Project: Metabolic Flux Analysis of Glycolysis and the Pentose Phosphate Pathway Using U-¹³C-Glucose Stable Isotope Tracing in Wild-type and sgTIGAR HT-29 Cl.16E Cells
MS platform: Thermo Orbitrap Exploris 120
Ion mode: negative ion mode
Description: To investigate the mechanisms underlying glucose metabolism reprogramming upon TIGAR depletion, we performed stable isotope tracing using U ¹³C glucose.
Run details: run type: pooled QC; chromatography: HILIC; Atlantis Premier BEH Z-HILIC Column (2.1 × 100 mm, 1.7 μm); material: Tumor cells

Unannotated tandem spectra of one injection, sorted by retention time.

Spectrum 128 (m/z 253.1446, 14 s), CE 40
201.072;18 202.079;100 203.087;72 209.155;20.

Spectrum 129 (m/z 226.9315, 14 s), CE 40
145.098;4 201.071;26 202.079;100 203.087;82.

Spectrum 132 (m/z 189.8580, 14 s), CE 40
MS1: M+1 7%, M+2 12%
61.988;29 143.865;100 158.007;4 161.876;28 189.857;11.

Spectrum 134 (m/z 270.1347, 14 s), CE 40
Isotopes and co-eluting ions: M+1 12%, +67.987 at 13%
138.070;3 201.072;22 202.079;100 203.087;84 270.136;10.

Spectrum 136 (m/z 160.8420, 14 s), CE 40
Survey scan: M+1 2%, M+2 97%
116.918;10 116.928;69 118.015;8 133.055;7 142.925;15 160.842;100.

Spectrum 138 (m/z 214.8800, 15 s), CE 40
61.989;8 122.894;43 168.888;4 186.897;25 201.071;21 202.079;100 203.087;81.

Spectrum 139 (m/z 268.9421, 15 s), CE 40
164.931;8 166.911;9 184.921;10 201.072;24 202.054;3 202.079;100 203.087;82 208.921;6 226.932;21.

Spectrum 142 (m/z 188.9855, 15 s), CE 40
50.938;25 59.014;100 188.985;22.

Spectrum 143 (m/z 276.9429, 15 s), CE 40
176.930;10 194.941;5 201.071;21 202.079;100 203.087;82.

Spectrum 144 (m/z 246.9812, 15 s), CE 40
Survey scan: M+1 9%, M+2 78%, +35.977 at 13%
59.014;13 141.017;5 201.072;25 202.079;100 203.087;76.

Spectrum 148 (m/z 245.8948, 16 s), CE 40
61.988;18 73.972;3 201.072;19 202.079;100 202.103;5 203.052;3 203.087;79.

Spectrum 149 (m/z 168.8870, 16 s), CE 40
61.988;10 122.894;100.

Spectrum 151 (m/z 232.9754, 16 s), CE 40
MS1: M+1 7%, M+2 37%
59.014;100 188.986;10 201.072;9 202.079;39 203.087;30 214.914;6 232.974;6.

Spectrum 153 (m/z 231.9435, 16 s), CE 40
59.014;17 61.988;61 68.944;3 123.908;3 146.967;17 201.071;23 202.079;100 203.087;81.

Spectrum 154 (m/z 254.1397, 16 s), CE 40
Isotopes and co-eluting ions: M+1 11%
167.072;5 180.067;16 201.072;17 202.079;100 203.087;73 254.140;9.

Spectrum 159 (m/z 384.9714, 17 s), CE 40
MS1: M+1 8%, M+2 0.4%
141.788;4 166.697;4 201.072;21 202.079;100 203.087;83.

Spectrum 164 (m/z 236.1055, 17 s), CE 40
59.014;63 61.989;7 117.018;4 177.092;4 191.985;4 201.072;24 202.079;100 203.087;80 236.106;10.

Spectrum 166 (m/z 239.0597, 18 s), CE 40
74.991;5 91.022;9 93.002;5 149.010;4 201.072;6 202.079;43 203.087;34 223.028;100 223.057;3.

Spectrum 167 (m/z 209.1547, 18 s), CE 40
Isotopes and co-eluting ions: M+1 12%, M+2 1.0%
59.014;4 61.989;4 121.030;11 164.932;8 166.910;6 182.942;6 184.922;13 201.072;19 202.079;100 203.086;73 209.155;37.

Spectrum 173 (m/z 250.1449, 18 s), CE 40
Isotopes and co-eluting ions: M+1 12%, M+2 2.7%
61.989;10 84.991;4 201.071;23 202.079;100 203.034;4 203.087;79 233.210;3 250.145;51.

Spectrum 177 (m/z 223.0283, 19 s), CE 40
61.988;6 74.991;13 75.990;4 129.013;4 149.009;3 150.010;8 201.071;21 202.056;6 202.079;100 203.086;77 207.998;6.

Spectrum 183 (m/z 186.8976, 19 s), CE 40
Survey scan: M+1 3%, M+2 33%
50.287;79 61.989;100 65.114;89 65.269;92 85.045;83 88.373;82 123.589;85 136.873;94 155.309;79.

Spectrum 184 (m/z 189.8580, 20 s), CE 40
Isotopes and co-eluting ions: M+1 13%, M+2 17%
61.989;24 143.865;100 161.876;29 189.859;10.

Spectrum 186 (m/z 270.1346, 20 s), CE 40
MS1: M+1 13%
139.076;3 183.066;4 197.800;3 201.072;17 202.079;100 203.087;71 223.132;4 270.135;7.

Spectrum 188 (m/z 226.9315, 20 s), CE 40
145.098;3 201.071;19 202.079;100 203.087;74.

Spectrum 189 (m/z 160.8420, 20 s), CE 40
66.010;8 116.929;100 118.016;10 142.925;18 145.027;7 160.842;43.

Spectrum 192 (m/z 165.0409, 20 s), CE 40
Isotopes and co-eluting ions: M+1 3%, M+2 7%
74.991;13 91.022;5 93.001;5 149.010;100 165.041;26.

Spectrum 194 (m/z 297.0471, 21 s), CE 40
149.009;51 201.071;22 202.079;100 203.087;83 223.029;5 264.985;33 281.016;5 297.047;77.

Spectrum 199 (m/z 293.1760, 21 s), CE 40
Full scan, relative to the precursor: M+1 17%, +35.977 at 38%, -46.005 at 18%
69.962;3 71.014;4 92.026;3 96.960;100 139.057;3 191.071;9 192.217;3 198.926;3 201.071;21 202.079;93 203.087;80 220.147;23 221.155;51 236.105;40 274.881;4 293.180;98.

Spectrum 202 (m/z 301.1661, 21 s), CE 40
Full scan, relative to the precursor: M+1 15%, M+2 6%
134.994;3 161.064;4 201.072;6 202.079;26 203.087;23 217.072;66 285.135;31 301.166;100.

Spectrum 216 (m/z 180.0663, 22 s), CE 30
165.056;10 180.065;100.

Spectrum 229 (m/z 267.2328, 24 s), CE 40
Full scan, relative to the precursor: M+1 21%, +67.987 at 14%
96.960;4 98.956;17 98.964;4 185.153;1 201.071;3 202.079;12 203.087;10 267.233;100.

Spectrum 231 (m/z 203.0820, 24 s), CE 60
59.014;38 193.875;13 201.072;100.

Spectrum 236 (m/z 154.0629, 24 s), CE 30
65.044;20 139.041;81 154.064;100.

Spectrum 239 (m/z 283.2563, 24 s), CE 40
201.071;26 202.079;100 202.103;6 203.087;75.

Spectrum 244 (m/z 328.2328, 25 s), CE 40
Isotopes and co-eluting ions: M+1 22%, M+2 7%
59.014;18 185.008;7 201.072;21 202.079;100 203.052;3 203.087;85 230.199;5 284.247;25.

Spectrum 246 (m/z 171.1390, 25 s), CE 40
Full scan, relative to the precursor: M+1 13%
171.102;5 171.139;100.

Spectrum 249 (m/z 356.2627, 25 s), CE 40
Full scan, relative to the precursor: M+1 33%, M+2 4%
61.988;13 201.072;17 202.079;100 202.103;5 203.087;83 253.176;3.

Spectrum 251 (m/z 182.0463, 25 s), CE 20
54.869;69 56.362;67 62.819;55 101.483;60 132.661;60 138.103;52 182.044;100.

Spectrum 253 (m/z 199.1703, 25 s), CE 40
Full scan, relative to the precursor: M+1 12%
199.000;1 199.121;1 199.133;1 199.171;100 199.208;1 199.219;1 199.246;1.
